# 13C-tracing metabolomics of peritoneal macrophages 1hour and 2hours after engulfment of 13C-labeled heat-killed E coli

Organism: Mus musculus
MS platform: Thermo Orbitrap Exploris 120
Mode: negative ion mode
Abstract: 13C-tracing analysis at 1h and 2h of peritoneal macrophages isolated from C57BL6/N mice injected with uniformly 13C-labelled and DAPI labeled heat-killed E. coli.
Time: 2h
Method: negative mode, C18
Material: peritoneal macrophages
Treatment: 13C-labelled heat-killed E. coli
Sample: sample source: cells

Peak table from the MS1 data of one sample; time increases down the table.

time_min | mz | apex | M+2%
0.22 | 127.001 | 3.8e5 | -
0.22 | 134.895 | 4.6e5 | -
0.22 | 126.965 | 4.3e5 | -
0.23 | 162.893 | 2.6e5 | -
0.23 | 115.040 | 8.5e4 | -
0.24 | 83.025 | 2.2e5 | -
0.24 | 89.024 | 9.1e4 | -
0.24 | 103.040 | 2.6e5 | -
0.25 | 98.025 | 9.1e4 | -
0.25 | 158.893 | 9.9e4 | -
0.26 | 126.965 | 4.1e5 | -
0.26 | 188.972 | 1.4e5 | -
0.27 | 141.017 | 4.6e5 | -
0.27 | 83.025 | 2.4e5 | -
0.27 | 188.972 | 1.5e5 | -
0.28 | 136.892 | 1.3e5 | -
0.28 | 194.906 | 3.2e5 | -
0.29 | 141.017 | 4.1e5 | -
0.29 | 98.025 | 9.0e4 | -
0.29 | 164.896 | 1.1e5 | -
0.30 | 166.994 | 7.7e4 | -
0.30 | 156.895 | 1.5e5 | -
0.30 | 68.014 | 1.2e5 | -
0.30 | 102.957 | 8.3e4 | -
0.31 | 134.895 | 5.1e5 | -
0.31 | 112.986 | 4.1e5 | -
0.31 | 188.972 | 1.6e5 | -
0.31 | 126.965 | 4.3e5 | -
0.31 | 68.014 | 1.3e5 | -
0.31 | 132.923 | 9.8e4 | -
0.32 | 127.001 | 3.7e5 | -
0.32 | 194.906 | 3.3e5 | -
0.32 | 101.024 | 1.4e5 | -
0.33 | 188.972 | 1.5e5 | -
0.34 | 80.917 | 3.6e5 | -
0.34 | 98.025 | 8.9e4 | -
0.34 | 120.032 | 2.5e5 | -
0.34 | 83.025 | 2.4e5 | -
0.35 | 164.896 | 1.0e5 | -
0.36 | 112.986 | 4.0e5 | -
0.37 | 188.972 | 1.5e5 | -
0.37 | 156.895 | 1.4e5 | -
0.37 | 75.009 | 1.3e5 | -
0.37 | 93.021 | 1.0e5 | -
0.38 | 156.895 | 1.5e5 | -
0.40 | 117.929 | 1.8e5 | -
0.40 | 101.024 | 1.3e5 | -
0.41 | 188.972 | 1.6e5 | -
0.41 | 156.895 | 1.4e5 | -
0.41 | 132.923 | 9.6e4 | -
0.41 | 885.550 | 8.7e4 | 16
0.41 | 773.534 | 7.3e4 | 27
0.41 | 84.991 | 7.3e4 | -
0.42 | 161.022 | 8.1e4 | -
0.42 | 112.986 | 3.9e5 | -
0.42 | 120.032 | 2.6e5 | -
0.43 | 127.001 | 3.6e5 | -
0.43 | 80.002 | 7.1e4 | -
0.44 | 120.032 | 2.4e5 | -
0.44 | 143.916 | 1.9e5 | -
0.44 | 132.923 | 9.7e4 | -
0.45 | 141.017 | 4.2e5 | -
0.46 | 117.929 | 1.8e5 | -
0.46 | 158.893 | 9.4e4 | -
0.46 | 102.957 | 7.5e4 | -
0.47 | 120.032 | 2.6e5 | -
0.47 | 156.895 | 1.3e5 | -
0.49 | 117.929 | 1.8e5 | -
0.50 | 755.398 | 1.4e5 | -
0.50 | 718.374 | 8.3e4 | -
0.50 | 134.895 | 5.4e5 | -
0.50 | 194.906 | 3.7e5 | -
0.50 | 136.892 | 1.6e5 | -
0.51 | 318.512 | 4.2e5 | -
0.51 | 579.027 | 1.1e5 | -
0.51 | 340.796 | 8.6e4 | -
0.52 | 188.972 | 2.2e5 | -
0.52 | 216.854 | 2.0e5 | -
0.52 | 289.068 | 1.4e5 | -
0.52 | 360.971 | 1.2e5 | -
0.52 | 161.894 | 1.0e5 | -
0.52 | 638.031 | 8.5e4 | -
0.52 | 368.985 | 6.3e5 | -
0.52 | 143.916 | 5.1e5 | -
0.52 | 686.999 | 1.3e5 | -
0.52 | 342.998 | 1.3e5 | -
0.52 | 89.024 | 1.2e5 | -
0.52 | 353.995 | 1.0e5 | -
0.52 | 716.995 | 9.4e4 | -
0.52 | 718.991 | 8.2e4 | -
0.52 | 183.996 | 7.2e4 | -
0.52 | 187.010 | 7.2e4 | -
0.52 | 112.937 | 5.6e5 | -
0.52 | 695.014 | 5.4e5 | 78
0.52 | 80.917 | 4.9e5 | -
0.52 | 78.919 | 4.1e5 | -
0.52 | 173.996 | 3.9e5 | -
0.52 | 78.959 | 2.5e5 | -
0.52 | 368.999 | 2.0e5 | -
0.52 | 173.009 | 1.9e5 | -
0.52 | 343.008 | 1.9e5 | -
0.52 | 693.013 | 1.7e5 | -
0.52 | 699.005 | 1.5e5 | 38
0.52 | 87.009 | 1.4e5 | -
0.52 | 182.997 | 9.4e4 | -
0.52 | 534.991 | 9.2e4 | -
0.52 | 302.005 | 8.3e4 | -
0.52 | 446.928 | 8.0e4 | -
0.52 | 306.961 | 7.2e4 | -
0.53 | 275.017 | 6.1e5 | -
0.53 | 444.971 | 5.0e5 | -
0.53 | 210.029 | 4.1e5 | -
0.53 | 354.994 | 3.8e5 | 77
0.53 | 389.051 | 3.8e5 | -
0.53 | 532.996 | 3.1e5 | -
0.53 | 261.073 | 2.4e5 | -
0.53 | 446.966 | 2.2e5 | -
0.53 | 613.140 | 2.0e5 | -
0.53 | 156.895 | 1.6e5 | -
0.53 | 275.089 | 1.3e5 | -
0.53 | 206.968 | 1.3e5 | -
0.53 | 366.985 | 1.2e5 | -
0.53 | 247.057 | 1.2e5 | -
0.53 | 164.896 | 1.1e5 | -
0.53 | 675.040 | 1.0e5 | -
0.53 | 540.066 | 9.5e4 | -
0.53 | 503.036 | 9.4e4 | -
0.53 | 512.022 | 9.2e4 | -
0.53 | 430.956 | 8.8e4 | -
0.53 | 243.062 | 8.1e4 | -
0.53 | 272.000 | 7.6e4 | -
0.53 | 173.499 | 7.5e4 | -
0.53 | 677.041 | 5.1e5 | 51
0.53 | 117.019 | 4.7e5 | 6
0.53 | 565.048 | 4.3e5 | -
0.53 | 351.012 | 3.9e5 | -
0.53 | 341.999 | 3.2e5 | -
0.53 | 629.135 | 2.9e5 | -
0.53 | 426.998 | 2.8e5 | -
0.53 | 302.534 | 2.5e5 | -
0.53 | 333.023 | 2.2e5 | -
0.53 | 166.008 | 2.0e5 | -
0.53 | 659.068 | 1.7e5 | -
0.53 | 515.024 | 1.6e5 | -
0.53 | 405.028 | 1.4e5 | -
0.53 | 402.995 | 1.1e5 | -
0.53 | 335.048 | 9.9e4 | -
0.53 | 330.028 | 9.0e4 | -
0.53 | 313.053 | 8.1e4 | -
0.53 | 535.037 | 8.1e4 | -
0.54 | 215.937 | 1.8e5 | -
0.54 | 305.069 | 8.3e4 | -
0.54 | 174.956 | 8.2e4 | -
0.54 | 217.003 | 6.8e5 | -
0.54 | 188.972 | 4.1e5 | -
0.54 | 391.009 | 3.8e5 | 10
0.54 | 215.067 | 1.9e5 | -
0.54 | 589.060 | 1.1e5 | -
0.54 | 588.075 | 1.0e5 | -
0.54 | 499.028 | 8.4e4 | -
0.54 | 607.033 | 7.7e4 | -
0.55 | 461.082 | 4.8e5 | -
0.55 | 477.076 | 4.1e5 | -
0.55 | 83.025 | 3.4e5 | -
0.55 | 68.014 | 1.8e5 | -
0.55 | 381.698 | 1.2e5 | -
0.55 | 74.025 | 8.4e4 | -
0.55 | 315.042 | 7.9e4 | -
0.55 | 551.113 | 7.9e4 | -
0.55 | 426.022 | 3.8e5 | -
0.55 | 289.033 | 3.1e5 | -
0.55 | 358.948 | 1.8e5 | -
0.55 | 521.103 | 1.3e5 | -
0.55 | 489.042 | 9.0e4 | -
0.56 | 427.007 | 6.1e5 | -
0.56 | 354.984 | 3.7e5 | -
0.56 | 415.005 | 2.0e5 | -
0.56 | 399.010 | 1.7e5 | -
0.56 | 429.021 | 1.3e5 | -
0.56 | 298.930 | 9.4e4 | -
0.56 | 444.980 | 5.7e5 | -
0.56 | 282.953 | 3.1e5 | -
0.56 | 446.975 | 2.4e5 | -
0.56 | 542.957 | 2.4e5 | -
0.56 | 260.089 | 2.3e5 | -
0.56 | 524.984 | 2.1e5 | -
0.56 | 219.062 | 1.8e5 | -
0.56 | 445.977 | 1.5e5 | -
0.56 | 425.081 | 1.4e5 | -
0.56 | 266.958 | 1.4e5 | -
0.56 | 251.989 | 1.4e5 | -
0.56 | 258.038 | 1.3e5 | -
0.56 | 300.049 | 1.3e5 | -
0.56 | 201.052 | 1.2e5 | -
0.56 | 422.061 | 8.9e4 | -
0.56 | 387.010 | 7.5e4 | -
0.57 | 282.963 | 7.1e5 | -
0.57 | 112.937 | 6.1e5 | -
0.57 | 216.928 | 5.7e5 | -
0.57 | 389.060 | 4.5e5 | -
0.57 | 314.905 | 4.4e5 | -
0.57 | 370.979 | 3.2e5 | -
0.57 | 333.059 | 3.0e5 | -
0.57 | 274.105 | 2.4e5 | -
0.57 | 198.918 | 2.3e5 | -
0.57 | 442.979 | 1.8e5 | -
0.57 | 364.945 | 1.8e5 | -
0.57 | 266.005 | 1.5e5 | -
0.57 | 98.967 | 1.2e5 | -
0.57 | 424.966 | 1.1e5 | -
0.57 | 326.980 | 1.0e5 | -
0.57 | 268.983 | 9.1e4 | -
0.57 | 454.976 | 8.7e4 | -
0.57 | 494.092 | 8.2e4 | -
0.57 | 147.049 | 6.9e5 | 11
0.57 | 170.833 | 5.6e5 | -
0.57 | 149.056 | 4.9e5 | -
0.57 | 244.023 | 4.5e5 | -
0.57 | 147.030 | 4.3e5 | -
0.57 | 137.028 | 3.7e5 | -
0.57 | 422.070 | 3.7e5 | -
0.57 | 412.882 | 3.6e5 | -
0.57 | 640.140 | 3.4e5 | -
0.57 | 217.083 | 3.4e5 | -
0.57 | 445.053 | 3.4e5 | -
0.57 | 158.925 | 3.4e5 | -
0.57 | 148.053 | 3.0e5 | -
0.57 | 230.007 | 2.6e5 | -
0.57 | 390.900 | 2.3e5 | -
0.57 | 207.015 | 2.2e5 | -
0.57 | 193.035 | 2.0e5 | -
0.57 | 420.022 | 1.6e5 | -
0.57 | 380.939 | 1.6e5 | -
0.57 | 110.985 | 1.5e5 | -
0.57 | 510.087 | 1.5e5 | -
0.57 | 204.051 | 1.2e5 | -
0.57 | 189.052 | 1.1e5 | -
0.57 | 187.996 | 1.0e5 | -
0.57 | 114.020 | 9.4e4 | -
0.57 | 180.900 | 9.1e4 | -
0.57 | 624.801 | 8.3e4 | -
0.57 | 151.063 | 5.8e5 | -
0.57 | 165.040 | 5.1e5 | -
0.57 | 511.247 | 4.4e5 | -
0.57 | 197.895 | 4.1e5 | -
0.57 | 210.983 | 4.1e5 | -
0.57 | 168.836 | 2.9e5 | -
0.57 | 122.970 | 2.8e5 | -
0.57 | 164.839 | 2.4e5 | -
0.57 | 230.015 | 2.3e5 | -
0.57 | 102.056 | 2.3e5 | -
0.57 | 208.867 | 2.2e5 | -
0.57 | 178.884 | 2.2e5 | -
0.57 | 150.889 | 2.1e5 | -
0.57 | 273.002 | 1.9e5 | -
0.57 | 268.870 | 1.8e5 | -
0.57 | 267.072 | 1.7e5 | -
0.57 | 179.892 | 1.6e5 | -
0.57 | 80.975 | 1.6e5 | -
0.57 | 337.078 | 1.6e5 | -
0.57 | 171.041 | 1.6e5 | -
0.57 | 343.020 | 1.4e5 | -
0.57 | 166.975 | 1.3e5 | -
0.57 | 150.059 | 1.1e5 | -
0.57 | 72.993 | 1.1e5 | -
0.57 | 80.002 | 1.0e5 | -
0.57 | 178.940 | 1.0e5 | -
0.57 | 82.972 | 1.0e5 | -
0.57 | 112.988 | 9.6e4 | -
0.57 | 241.059 | 9.2e4 | -
0.57 | 219.978 | 8.4e4 | -
0.58 | 242.991 | 6.9e5 | -
0.58 | 71.014 | 6.9e5 | -
0.58 | 168.043 | 6.8e5 | -
0.58 | 142.999 | 5.6e5 | -
0.58 | 237.989 | 4.4e5 | -
0.58 | 171.006 | 3.7e5 | -
0.58 | 206.870 | 3.6e5 | -
0.58 | 129.019 | 3.6e5 | -
0.58 | 113.024 | 3.5e5 | -
0.58 | 111.009 | 3.2e5 | -
0.58 | 162.843 | 3.1e5 | -
0.58 | 163.840 | 3.0e5 | -
0.58 | 231.099 | 2.9e5 | -
0.58 | 280.036 | 2.9e5 | -
0.58 | 85.029 | 2.5e5 | -
0.58 | 244.988 | 2.5e5 | -
0.58 | 144.870 | 2.5e5 | -
0.58 | 188.866 | 2.2e5 | -
0.58 | 172.830 | 2.0e5 | -
0.58 | 351.057 | 2.0e5 | -
0.58 | 342.060 | 2.0e5 | -
0.58 | 99.009 | 2.0e5 | -
0.58 | 431.036 | 2.0e5 | -
0.58 | 212.999 | 1.9e5 | -
0.58 | 174.017 | 1.9e5 | -
0.58 | 165.837 | 1.8e5 | -
0.58 | 226.012 | 1.8e5 | -
0.58 | 213.017 | 1.8e5 | -
0.58 | 124.991 | 1.5e5 | -
0.58 | 236.078 | 1.5e5 | -
0.58 | 220.032 | 1.5e5 | -
0.58 | 248.053 | 1.5e5 | -
0.58 | 156.866 | 1.4e5 | -
0.58 | 249.055 | 1.3e5 | -
0.58 | 259.971 | 1.2e5 | -
0.58 | 166.835 | 1.2e5 | -
0.58 | 290.088 | 1.2e5 | -
0.58 | 646.695 | 1.2e5 | -
0.58 | 138.890 | 1.1e5 | -
0.58 | 270.986 | 1.1e5 | -
0.58 | 116.035 | 1.1e5 | -
0.58 | 199.001 | 1.0e5 | -
0.58 | 406.076 | 9.7e4 | -
0.58 | 251.881 | 9.5e4 | -
0.58 | 250.860 | 9.1e4 | -
0.58 | 509.022 | 8.4e4 | -
0.58 | 126.965 | 6.1e5 | -
0.58 | 218.036 | 4.1e5 | -
0.58 | 146.867 | 3.0e5 | -
0.58 | 294.029 | 2.3e5 | -
0.58 | 172.989 | 2.1e5 | -
0.58 | 287.052 | 2.1e5 | -
0.58 | 246.882 | 1.5e5 | -
0.58 | 192.959 | 1.4e5 | -
0.58 | 164.836 | 1.4e5 | -
0.58 | 198.893 | 1.4e5 | -
0.58 | 152.002 | 1.2e5 | -
0.58 | 73.029 | 1.2e5 | -
0.58 | 134.035 | 1.1e5 | -
0.58 | 366.104 | 1.1e5 | -
0.58 | 246.073 | 1.0e5 | -
0.58 | 178.859 | 8.8e4 | -
0.58 | 521.996 | 7.5e4 | -
0.59 | 274.141 | 4.6e5 | -
0.59 | 203.067 | 2.8e5 | -
0.59 | 460.028 | 2.7e5 | -
0.59 | 254.015 | 2.0e5 | -
0.59 | 445.017 | 1.7e5 | -
0.59 | 249.881 | 1.3e5 | -
0.59 | 236.005 | 1.2e5 | -
0.59 | 178.943 | 1.0e5 | -
0.59 | 92.034 | 8.0e4 | -
0.59 | 361.018 | 7.6e4 | -
0.59 | 80.917 | 5.5e5 | -
0.59 | 218.078 | 3.5e5 | -
0.59 | 161.914 | 2.0e5 | -
0.59 | 307.074 | 1.7e5 | -
0.59 | 302.055 | 1.5e5 | -
0.59 | 492.069 | 1.3e5 | -
0.59 | 350.109 | 1.3e5 | -
0.59 | 272.089 | 1.3e5 | -
0.59 | 238.020 | 1.2e5 | -
0.59 | 250.880 | 9.8e4 | -
0.59 | 180.860 | 9.1e4 | -
0.59 | 321.083 | 8.7e4 | -
0.60 | 104.035 | 6.4e5 | -
0.60 | 120.032 | 4.0e5 | -
0.60 | 137.892 | 3.5e5 | -
0.60 | 239.017 | 2.3e5 | -
0.60 | 75.009 | 2.2e5 | -
0.60 | 259.105 | 1.9e5 | -
0.60 | 426.035 | 1.7e5 | -
0.60 | 188.972 | 1.5e5 | -
0.60 | 260.125 | 1.5e5 | -
0.60 | 188.068 | 1.2e5 | -
0.60 | 161.022 | 1.2e5 | -
0.60 | 302.147 | 1.2e5 | -
0.60 | 171.947 | 1.2e5 | -
0.60 | 247.094 | 7.0e5 | -
0.60 | 160.842 | 6.1e5 | -
0.60 | 162.839 | 5.8e5 | -
0.60 | 202.083 | 5.5e5 | -
0.60 | 431.091 | 5.2e5 | -
0.60 | 161.057 | 5.1e5 | -
0.60 | 133.992 | 4.2e5 | -
0.60 | 245.114 | 4.2e5 | -
0.60 | 221.984 | 3.9e5 | -
0.60 | 214.049 | 3.8e5 | -
0.60 | 201.802 | 3.6e5 | -
0.60 | 166.018 | 3.0e5 | -
0.60 | 157.863 | 2.4e5 | -
0.60 | 295.094 | 2.0e5 | -
0.60 | 273.120 | 2.0e5 | -
0.60 | 193.816 | 1.6e5 | -
0.60 | 82.954 | 1.4e5 | -
0.60 | 274.950 | 9.6e4 | -
0.61 | 74.025 | 6.2e5 | -
0.61 | 216.099 | 6.2e5 | -
0.61 | 328.059 | 5.2e5 | -
0.61 | 246.110 | 3.8e5 | -
0.61 | 202.987 | 3.6e5 | -
0.61 | 156.925 | 3.5e5 | -
0.61 | 189.088 | 3.3e5 | -
0.61 | 219.099 | 2.5e5 | -
0.61 | 159.078 | 2.5e5 | -
0.61 | 150.079 | 2.2e5 | -
0.61 | 242.080 | 1.9e5 | -
0.61 | 202.120 | 1.9e5 | -
0.61 | 189.004 | 1.7e5 | -
